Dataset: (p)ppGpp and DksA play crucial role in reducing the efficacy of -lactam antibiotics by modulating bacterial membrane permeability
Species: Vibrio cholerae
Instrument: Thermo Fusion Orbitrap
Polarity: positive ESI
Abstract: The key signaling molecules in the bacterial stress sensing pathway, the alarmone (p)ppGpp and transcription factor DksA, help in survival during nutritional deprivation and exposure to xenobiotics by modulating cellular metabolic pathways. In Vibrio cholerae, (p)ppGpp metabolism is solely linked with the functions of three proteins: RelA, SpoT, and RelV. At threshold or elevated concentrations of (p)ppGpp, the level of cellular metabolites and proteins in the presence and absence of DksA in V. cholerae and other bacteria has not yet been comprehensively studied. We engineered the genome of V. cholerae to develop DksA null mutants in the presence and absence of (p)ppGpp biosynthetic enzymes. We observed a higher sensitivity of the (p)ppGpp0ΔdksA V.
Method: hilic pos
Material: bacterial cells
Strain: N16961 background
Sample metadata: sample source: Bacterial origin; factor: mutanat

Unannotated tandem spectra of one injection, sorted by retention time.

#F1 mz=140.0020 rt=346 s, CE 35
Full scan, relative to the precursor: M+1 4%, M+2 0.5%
55.4863, 6836 / 69.0338, 10000 / 73.3173, 6714
90.5441, 6064 / 98.9755, 7246 / 109.9632, 6465

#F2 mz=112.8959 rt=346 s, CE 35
68.9474, 1854 / 84.0811, 2479 / 112.8963, 10000

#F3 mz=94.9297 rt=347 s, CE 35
53.9978, 8440 / 54.0342, 7057 / 67.0546, 7047
94.9302, 10000

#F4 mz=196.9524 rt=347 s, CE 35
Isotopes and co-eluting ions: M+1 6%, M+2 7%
80.9962, 3855 / 110.9294, 4133 / 129.5407, 3899
168.6795, 4451 / 173.5471, 10000 / 183.5166, 4480

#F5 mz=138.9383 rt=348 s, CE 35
69.0337, 10000 / 83.9027, 3701 / 94.9300, 5308
121.0402, 7319

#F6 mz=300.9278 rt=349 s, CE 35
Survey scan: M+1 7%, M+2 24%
53.0258, 8804 / 56.0630, 8965 / 73.9597, 9136
112.8960, 10000 / 237.0041, 9722 / 245.0100, 9131

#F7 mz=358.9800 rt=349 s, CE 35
63.9565, 2255 / 79.9800, 1903 / 88.0219, 6675
100.9741, 2054 / 112.8958, 7451 / 116.0532, 10000
126.9243, 2046 / 168.0875, 1780 / 247.1801, 2200
249.2182, 1998 / 310.3121, 1956 / 358.9812, 8574

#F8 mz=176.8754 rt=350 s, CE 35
59.0499, 1259 / 60.0444, 1379 / 66.0952, 1388
74.0604, 2759 / 111.0796, 1561 / 118.0867, 1559
176.8760, 10000

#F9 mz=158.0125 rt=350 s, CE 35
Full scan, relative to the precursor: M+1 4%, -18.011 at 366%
58.0655, 10000 / 59.9390, 6180 / 75.9784, 5434

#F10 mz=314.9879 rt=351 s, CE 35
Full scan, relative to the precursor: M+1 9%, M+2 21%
65.9854, 4045 / 98.1176, 4055 / 107.1296, 5356
112.8958, 4390 / 121.0133, 4216 / 149.9756, 4951
149.9922, 6797 / 150.0017, 5034 / 150.0736, 4414
164.9355, 6187 / 168.7936, 4514 / 176.8760, 7510
249.8536, 4111 / 296.9785, 10000

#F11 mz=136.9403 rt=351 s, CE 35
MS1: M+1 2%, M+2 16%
62.9461, 4547 / 81.0703, 10000 / 118.1149, 4768
119.0356, 6197 / 119.9841, 4088 / 130.0344, 4179

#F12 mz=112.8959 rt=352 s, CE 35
69.0451, 2372 / 71.0181, 2218 / 87.0830, 2310
112.8960, 10000

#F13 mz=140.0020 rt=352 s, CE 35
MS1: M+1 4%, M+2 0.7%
51.4221, 4792 / 58.6133, 5039 / 60.4872, 5386
66.5179, 4976 / 69.0338, 10000 / 93.0699, 4531
100.6188, 5327 / 124.3488, 5513

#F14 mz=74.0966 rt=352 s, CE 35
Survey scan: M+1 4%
61.7541, 953 / 74.0969, 10000

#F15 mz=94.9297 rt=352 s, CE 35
53.9978, 9290 / 69.9260, 7227 / 75.8753, 7207
94.9298, 10000

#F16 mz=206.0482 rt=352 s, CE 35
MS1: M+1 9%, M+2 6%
58.9953, 1066 / 59.9905, 1376 / 82.9981, 942
88.0220, 1490 / 89.0343, 848 / 101.0089, 5479
116.0531, 1658 / 119.0194, 6035 / 124.0248, 1948
142.0357, 10000

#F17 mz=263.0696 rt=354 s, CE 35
59.0494, 1830 / 94.9298, 3784 / 96.9631, 1031
103.9307, 1272 / 109.0725, 1156 / 112.8962, 10000
114.8937, 6270 / 142.0323, 1719 / 147.9277, 1108
184.1566, 1219

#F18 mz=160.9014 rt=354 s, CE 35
54.8017, 4119 / 55.2456, 4153 / 55.5371, 4661
56.7672, 4214 / 69.1339, 3857 / 72.0810, 6001
76.8297, 3623 / 81.3222, 3782 / 100.7406, 4080
117.6481, 4390 / 119.2357, 4351 / 149.9957, 4055
160.9022, 10000

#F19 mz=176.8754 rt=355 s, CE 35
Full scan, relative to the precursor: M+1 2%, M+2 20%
58.9545, 1801 / 75.0561, 2223 / 82.9890, 1968
118.0866, 5449 / 176.8756, 10000

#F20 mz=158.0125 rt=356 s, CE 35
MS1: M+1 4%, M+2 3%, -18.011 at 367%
57.9944, 6392 / 58.0654, 10000 / 70.0653, 6989
105.8813, 6022 / 115.8940, 6926 / 145.0964, 7179

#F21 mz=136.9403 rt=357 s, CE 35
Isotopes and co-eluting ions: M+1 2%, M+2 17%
53.0076, 7647 / 64.9788, 8874 / 81.0702, 8285
112.9521, 8112 / 119.0355, 10000

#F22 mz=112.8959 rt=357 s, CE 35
66.0637, 2952 / 82.1178, 3582 / 108.1105, 3082
112.8960, 10000

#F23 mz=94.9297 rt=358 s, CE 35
53.9977, 10000 / 94.9299, 8962

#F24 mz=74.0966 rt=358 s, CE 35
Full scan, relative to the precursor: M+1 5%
65.6039, 710 / 74.0968, 10000

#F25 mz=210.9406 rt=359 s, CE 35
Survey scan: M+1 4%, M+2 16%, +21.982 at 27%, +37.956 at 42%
59.0495, 10000 / 65.0699, 811 / 81.8725, 774
84.0948, 757 / 112.8960, 2001 / 118.9476, 829

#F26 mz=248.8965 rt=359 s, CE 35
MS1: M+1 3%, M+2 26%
53.0045, 826 / 55.0538, 928 / 59.0814, 741
69.0193, 874 / 94.9301, 10000 / 147.9200, 894
161.9092, 989 / 195.0647, 983 / 197.1644, 856
206.8861, 1671 / 248.8983, 1620

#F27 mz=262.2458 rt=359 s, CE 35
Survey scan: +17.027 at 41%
57.0701, 5459 / 59.0494, 10000 / 86.0968, 6245
87.1002, 5527 / 103.0759, 4182 / 112.8960, 7466
114.8936, 3999 / 147.1793, 2908 / 159.0879, 3113
183.0326, 3757 / 195.2382, 3723

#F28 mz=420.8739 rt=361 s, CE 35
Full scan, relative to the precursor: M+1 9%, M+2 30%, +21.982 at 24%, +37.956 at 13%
57.0702, 402 / 61.8896, 363 / 75.9002, 353
86.9298, 388 / 94.9301, 1937 / 124.8721, 370
145.0063, 376 / 149.0238, 442 / 176.1115, 396
206.8865, 1096 / 207.0984, 351 / 248.8971, 10000
289.9797, 391 / 317.9969, 502

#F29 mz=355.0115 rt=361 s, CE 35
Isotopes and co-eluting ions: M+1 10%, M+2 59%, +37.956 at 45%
55.9613, 1002 / 58.0731, 978 / 70.0653, 1108
88.0396, 1078 / 103.0758, 1526 / 132.0660, 1390
143.0819, 1676 / 160.0607, 3003 / 201.0874, 1479
247.0933, 2390 / 265.0170, 1549 / 294.9915, 2759
309.0070, 1487 / 355.0131, 10000

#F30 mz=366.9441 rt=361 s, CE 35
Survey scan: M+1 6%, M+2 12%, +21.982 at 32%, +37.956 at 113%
52.9207, 948 / 58.0049, 1053 / 91.1246, 931
94.9300, 2686 / 111.8999, 1025 / 112.8961, 1036
113.0785, 1025 / 124.0313, 1119 / 161.0726, 920
190.9128, 1137 / 197.1158, 1030 / 232.9235, 10000
260.3267, 1090 / 286.9009, 942

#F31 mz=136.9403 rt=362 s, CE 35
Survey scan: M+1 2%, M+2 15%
81.0703, 7292 / 94.0402, 4348 / 94.9564, 3718
102.8655, 4567 / 119.0354, 10000 / 130.8365, 4186

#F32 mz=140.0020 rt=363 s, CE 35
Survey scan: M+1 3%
69.0338, 7451 / 73.8736, 6519 / 81.0450, 10000
85.9272, 5513 / 104.0966, 7246

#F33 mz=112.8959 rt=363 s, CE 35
68.9747, 3935 / 84.0812, 4694 / 96.1272, 4771
112.8960, 10000

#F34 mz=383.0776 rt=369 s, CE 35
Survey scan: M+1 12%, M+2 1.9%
54.0722, 589 / 70.0655, 999 / 88.1058, 576
96.9155, 540 / 110.0714, 928 / 111.9370, 526
205.1476, 632 / 212.8425, 1423 / 298.7836, 554
341.4151, 609 / 347.7440, 555 / 383.0800, 10000

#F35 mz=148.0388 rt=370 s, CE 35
84.0449, 10000 / 102.0556, 1615 / 130.0505, 1288

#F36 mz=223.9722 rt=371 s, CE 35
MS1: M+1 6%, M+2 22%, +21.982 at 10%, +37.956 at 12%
51.8414, 3721 / 54.7682, 4192 / 58.4554, 4028
69.6396, 3772 / 72.0421, 3799 / 73.0100, 3567
74.5317, 3743 / 115.8498, 4182 / 173.5476, 10000
192.6955, 4253

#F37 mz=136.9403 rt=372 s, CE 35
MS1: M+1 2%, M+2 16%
56.9399, 2869 / 68.9745, 3262 / 81.0702, 5147
82.9590, 2890 / 94.0403, 3616 / 119.0356, 10000

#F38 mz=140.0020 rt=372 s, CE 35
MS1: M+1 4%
53.1759, 576 / 58.3457, 419 / 69.0337, 540
72.2836, 458 / 72.9886, 408 / 73.5215, 456
98.9846, 10000 / 102.2959, 412 / 136.7814, 546

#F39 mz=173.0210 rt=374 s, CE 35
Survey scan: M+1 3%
70.0655, 4141 / 98.9846, 10000

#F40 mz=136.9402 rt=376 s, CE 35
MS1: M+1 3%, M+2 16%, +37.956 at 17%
66.0142, 2946 / 81.0702, 7717 / 95.0858, 5445
119.0355, 10000 / 122.8694, 3391

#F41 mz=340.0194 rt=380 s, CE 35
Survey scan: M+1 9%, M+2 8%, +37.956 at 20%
52.9540, 7036 / 57.9200, 8330 / 110.0914, 7559
148.1412, 7197 / 221.8438, 9043 / 304.2229, 7256
311.0064, 8130 / 340.0197, 10000

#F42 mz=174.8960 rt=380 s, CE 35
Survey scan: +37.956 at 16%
59.0495, 2766 / 70.0653, 10000 / 71.0495, 2827
84.0447, 2969 / 84.0810, 3020 / 112.0760, 2957
115.0869, 7124 / 116.0711, 3574 / 158.0812, 2988

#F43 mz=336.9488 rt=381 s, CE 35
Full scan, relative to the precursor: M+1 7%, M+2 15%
52.0479, 1254 / 59.0494, 3555 / 71.0857, 2025
101.1236, 1428 / 103.0755, 2661 / 156.8856, 2568
174.8966, 2754 / 281.8610, 1287 / 318.9394, 2332
336.9502, 10000

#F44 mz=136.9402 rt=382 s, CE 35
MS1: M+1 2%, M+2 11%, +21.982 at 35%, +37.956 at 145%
66.0726, 4222 / 69.8806, 4830 / 72.8924, 4215
74.9856, 4126 / 81.0701, 8572 / 83.9128, 4247
110.0352, 6083 / 119.0355, 10000

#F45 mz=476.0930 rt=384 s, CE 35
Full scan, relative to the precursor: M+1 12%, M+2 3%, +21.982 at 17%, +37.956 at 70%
62.0604, 3193 / 173.0214, 524 / 198.0532, 4121
216.0639, 10000

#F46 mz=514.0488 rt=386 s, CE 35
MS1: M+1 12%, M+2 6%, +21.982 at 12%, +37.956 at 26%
210.9775, 828 / 254.0198, 10000 / 298.9934, 841

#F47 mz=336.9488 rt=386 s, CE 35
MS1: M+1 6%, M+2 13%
57.0701, 1628 / 59.0494, 2800 / 65.9853, 1289
71.0858, 1320 / 83.8804, 1266 / 85.1015, 1511
103.0759, 2778 / 115.0908, 1421 / 156.8858, 3682
205.9622, 1378 / 239.2089, 1423 / 293.0324, 1370
318.9400, 1855 / 336.9500, 10000

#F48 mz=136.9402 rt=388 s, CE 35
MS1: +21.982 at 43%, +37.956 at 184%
81.0701, 10000 / 119.0356, 7347 / 120.0767, 3144

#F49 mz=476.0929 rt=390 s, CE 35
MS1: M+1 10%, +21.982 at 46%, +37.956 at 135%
64.9303, 9800 / 69.0535, 9600 / 122.9365, 8872
216.0640, 10000 / 312.7156, 8364

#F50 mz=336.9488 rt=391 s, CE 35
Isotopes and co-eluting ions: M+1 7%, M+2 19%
57.0701, 3438 / 59.0494, 4734 / 71.0858, 3406
85.1016, 3252 / 103.0758, 5068 / 156.8858, 7490
174.8963, 3508 / 219.2700, 3381 / 267.8302, 2612
302.0672, 2817 / 334.1835, 2922 / 336.9498, 10000

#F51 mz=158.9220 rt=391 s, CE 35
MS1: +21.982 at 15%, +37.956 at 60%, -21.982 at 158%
54.2818, 8136 / 55.7019, 8847 / 58.4974, 8041
68.5892, 8047 / 85.7375, 8746 / 86.8885, 9024
126.4958, 8705 / 147.4174, 10000 / 147.8729, 9614

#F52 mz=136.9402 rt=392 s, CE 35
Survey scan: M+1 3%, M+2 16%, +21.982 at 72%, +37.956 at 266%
81.0702, 8797 / 94.0399, 5833 / 95.0857, 8145
119.0356, 10000

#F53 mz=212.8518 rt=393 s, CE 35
94.9298, 1786 / 97.0288, 1609 / 118.9991, 1313
212.8530, 10000

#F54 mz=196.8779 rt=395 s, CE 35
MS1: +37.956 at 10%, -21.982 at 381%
66.0573, 2617 / 79.0161, 3032 / 92.0071, 3359
99.8858, 3174 / 163.0001, 3379 / 196.8784, 10000

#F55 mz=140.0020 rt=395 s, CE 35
57.1427, 2517 / 67.2238, 2820 / 69.0338, 4446
71.7297, 2756 / 83.8267, 2849 / 98.9845, 10000

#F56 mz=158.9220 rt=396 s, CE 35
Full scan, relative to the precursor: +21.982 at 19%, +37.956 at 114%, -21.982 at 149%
52.2973, 6812 / 53.3571, 7153 / 54.2868, 7202
57.6985, 7593 / 58.0502, 10000 / 74.6878, 8325
77.7682, 7935 / 82.3570, 7251 / 100.3299, 7764
149.9490, 7500 / 150.9048, 8901

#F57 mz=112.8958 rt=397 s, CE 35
53.7263, 9612 / 73.8185, 9013 / 75.1580, 9367
109.7914, 9863 / 112.8958, 10000

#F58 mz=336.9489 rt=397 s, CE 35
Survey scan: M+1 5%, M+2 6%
59.0494, 10000 / 71.0858, 4705 / 88.0139, 4111
103.0757, 9961 / 203.7757, 4883 / 207.7847, 4080
242.8502, 4221 / 318.9383, 4434 / 336.9493, 7373

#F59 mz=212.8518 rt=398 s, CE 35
70.9619, 1112 / 73.9146, 1143 / 79.0727, 1265
94.9298, 1832 / 105.1339, 1140 / 151.0032, 1510
212.8526, 10000

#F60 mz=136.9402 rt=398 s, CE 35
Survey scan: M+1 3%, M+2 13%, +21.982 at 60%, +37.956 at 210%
80.0410, 4224 / 81.0701, 10000 / 82.9790, 4182
95.0854, 4831 / 119.0356, 5452

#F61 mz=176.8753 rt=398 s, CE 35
74.0447, 2206 / 95.0865, 2627 / 99.9138, 1998
119.0923, 2338 / 137.0119, 2217 / 176.8756, 10000

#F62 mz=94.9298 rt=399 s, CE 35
58.0346, 4805 / 62.3361, 3878 / 82.2626, 4210
94.9298, 10000

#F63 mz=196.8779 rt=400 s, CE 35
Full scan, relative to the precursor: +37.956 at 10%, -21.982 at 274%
53.9579, 2277 / 103.9118, 2505 / 141.0129, 2637
190.1128, 2683 / 196.8783, 10000

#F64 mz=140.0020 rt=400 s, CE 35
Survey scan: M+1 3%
57.0772, 4866 / 69.0338, 7632 / 77.9898, 4172
93.8634, 3984 / 98.9846, 10000 / 116.8454, 3887

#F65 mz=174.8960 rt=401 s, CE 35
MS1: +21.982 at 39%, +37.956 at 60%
62.8886, 7808 / 105.9241, 7065 / 134.0199, 10000

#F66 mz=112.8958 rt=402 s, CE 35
52.1329, 7814 / 72.5292, 7578 / 72.9073, 6913
87.1818, 7356 / 89.6936, 7415 / 91.3427, 7969
99.4919, 7330 / 112.8962, 10000

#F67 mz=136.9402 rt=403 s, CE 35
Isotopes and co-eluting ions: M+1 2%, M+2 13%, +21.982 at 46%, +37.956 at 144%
53.0630, 3709 / 53.0811, 2989 / 70.1031, 2808
81.0701, 10000 / 119.0354, 3201 / 122.0843, 3382

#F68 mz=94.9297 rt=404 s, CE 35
50.1798, 7842 / 57.3287, 7684 / 88.9006, 7525
94.9299, 10000

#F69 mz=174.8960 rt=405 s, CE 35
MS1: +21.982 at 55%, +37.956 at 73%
69.7313, 10000 / 82.2280, 9165 / 89.1495, 9028
89.5656, 8481 / 91.2481, 8828 / 108.4596, 9819
158.5435, 9385

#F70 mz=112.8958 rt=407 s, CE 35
63.9741, 9751 / 104.9388, 10000 / 108.8664, 9379
112.8960, 9568

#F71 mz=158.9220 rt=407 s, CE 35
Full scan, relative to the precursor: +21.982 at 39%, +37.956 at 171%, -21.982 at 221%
55.7075, 7842 / 56.2459, 8521 / 71.7668, 7627
73.1659, 8765 / 76.7653, 8936 / 77.4184, 9829
88.4493, 7935 / 89.6190, 8555 / 91.8691, 10000
132.7501, 7388 / 136.1807, 9590 / 153.4669, 8267

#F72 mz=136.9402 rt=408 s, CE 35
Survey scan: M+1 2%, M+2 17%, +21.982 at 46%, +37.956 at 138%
77.9812, 4313 / 81.0702, 10000 / 95.0858, 7234
119.0355, 8902

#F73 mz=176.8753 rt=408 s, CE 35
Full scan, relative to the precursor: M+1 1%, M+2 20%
81.0338, 1289 / 90.9637, 1324 / 156.0848, 1318
176.8759, 10000

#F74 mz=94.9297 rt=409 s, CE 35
53.4644, 9876 / 58.2055, 8435 / 58.8843, 8957
68.6509, 8108 / 75.8218, 10000 / 77.4047, 8925
79.2798, 7780 / 81.7025, 8720 / 94.9301, 9694

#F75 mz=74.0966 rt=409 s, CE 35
72.3252, 755 / 74.0968, 10000

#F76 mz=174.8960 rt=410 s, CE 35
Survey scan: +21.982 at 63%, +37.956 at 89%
53.0922, 8271 / 53.3142, 8232 / 54.1368, 8735
60.3986, 9673 / 66.6417, 8633 / 74.6042, 9263
81.3746, 10000 / 104.3826, 9116 / 128.3306, 7983
138.4643, 9282 / 146.7225, 9521

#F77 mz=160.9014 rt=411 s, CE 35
84.0810, 5244 / 87.1132, 2681 / 92.9987, 2693
101.9277, 2578 / 145.1227, 2998 / 160.9018, 10000

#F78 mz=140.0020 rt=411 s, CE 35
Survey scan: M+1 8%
58.0307, 5601 / 66.9941, 5034 / 69.0338, 10000
98.9844, 8008 / 119.0582, 5488 / 120.9006, 5513
123.1535, 4861

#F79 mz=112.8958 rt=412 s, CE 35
72.4590, 7122 / 79.1667, 6971 / 81.8443, 6793
83.4584, 10000 / 96.3117, 7154 / 103.4186, 7427
111.2070, 6595 / 112.8959, 9303

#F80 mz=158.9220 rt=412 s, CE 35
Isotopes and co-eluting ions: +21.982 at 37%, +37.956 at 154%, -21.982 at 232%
57.0661, 5854 / 70.0251, 6309 / 72.0448, 7832
72.0810, 10000 / 110.8877, 7427 / 150.1009, 7998
152.1885, 6450

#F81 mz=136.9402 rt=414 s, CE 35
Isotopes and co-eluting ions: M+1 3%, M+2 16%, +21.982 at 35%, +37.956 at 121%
65.9489, 6226 / 81.0702, 8759 / 96.9370, 4367
119.0356, 10000 / 122.0619, 4772

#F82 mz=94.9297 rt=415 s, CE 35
53.4174, 3261 / 54.5291, 3221 / 55.7144, 3800
56.3270, 3434 / 57.3573, 3354 / 86.8994, 4279
94.9298, 10000

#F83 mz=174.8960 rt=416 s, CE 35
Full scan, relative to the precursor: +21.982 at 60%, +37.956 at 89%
50.9875, 10000 / 91.9064, 9646 / 94.0080, 7826
95.0339, 8551

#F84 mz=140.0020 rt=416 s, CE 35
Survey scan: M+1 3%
69.0337, 10000 / 110.0926, 6905 / 132.0976, 6943

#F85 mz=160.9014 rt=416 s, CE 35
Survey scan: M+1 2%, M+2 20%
53.5048, 3550 / 63.2461, 2749 / 78.7629, 2742
80.1917, 3418 / 157.2835, 2930 / 160.9018, 10000

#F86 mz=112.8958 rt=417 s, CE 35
54.9735, 3569 / 55.0682, 3821 / 56.0498, 3447
70.0654, 4017 / 86.9702, 3404 / 112.8961, 10000

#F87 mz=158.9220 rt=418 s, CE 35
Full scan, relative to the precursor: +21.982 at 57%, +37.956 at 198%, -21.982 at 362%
51.0803, 8052 / 53.9933, 8573 / 61.9458, 9202
72.0449, 10000 / 72.0811, 8231

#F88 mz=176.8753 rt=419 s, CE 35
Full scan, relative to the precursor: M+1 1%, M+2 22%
111.0796, 695 / 133.9119, 554 / 172.1928, 671
176.8760, 10000

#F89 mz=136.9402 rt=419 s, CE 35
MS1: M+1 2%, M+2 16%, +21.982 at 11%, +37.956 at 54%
81.0701, 10000 / 106.1410, 3070 / 119.0358, 4248
134.0642, 2797

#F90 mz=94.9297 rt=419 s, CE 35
51.0109, 1592 / 53.0253, 1878 / 61.9286, 1617
94.9301, 10000

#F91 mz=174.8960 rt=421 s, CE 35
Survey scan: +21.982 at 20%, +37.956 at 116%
50.4366, 7666 / 52.8680, 7799 / 55.3915, 8404
87.6099, 9287 / 92.7344, 8573 / 133.3051, 8349
153.8251, 10000 / 157.9639, 8881 / 163.6948, 8289
